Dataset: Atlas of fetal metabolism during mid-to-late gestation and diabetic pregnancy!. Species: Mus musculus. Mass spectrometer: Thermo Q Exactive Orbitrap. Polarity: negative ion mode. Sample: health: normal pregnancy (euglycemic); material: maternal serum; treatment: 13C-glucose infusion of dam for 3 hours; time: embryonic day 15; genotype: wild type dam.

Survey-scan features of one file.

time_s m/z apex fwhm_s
444 458.1233 7.3e4 15
447 124.0012 4.2e5 27
447 146.0576 3.7e5 21
447 215.1177 3.6e5 12
447 346.0541 2.4e5 22
447 375.1292 2.4e5 34
447 123.9866 2.3e5 16
447 125.0027 2.2e5 24
447 203.0191 2.1e5 19
447 124.0247 1.8e5 24
447 182.8961 1.3e5 61
447 286.9766 1.3e5 25
447 272.9986 1.3e5 25
447 89.0004 1.3e5 27
447 253.0552 1.2e5 21
447 303.1042 9.4e4 12
447 141.0152 9.0e4 40
447 205.0161 8.9e4 15
447 112.9909 6.8e4 28
447 100.9959 6.1e4 12
447 184.9875 5.3e4 37
450 145.1076 3.8e5 15
450 270.0754 3.6e5 24
450 145.0148 3.5e5 18
450 145.0542 3.5e5 21
450 553.1862 3.4e5 34
450 335.0936 3.4e5 31
450 113.0339 3.3e5 18
450 317.1280 2.7e5 16
450 371.1161 2.5e5 40
450 314.1157 1.8e5 12
450 242.0505 1.7e5 16
450 356.1479 1.5e5 18
450 391.1011 1.4e5 16
450 299.0965 1.4e5 22
450 309.0860 1.3e5 24
450 145.0842 1.3e5 15
450 114.0180 1.3e5 21
450 334.1541 1.3e5 18
450 89.0314 1.0e5 34
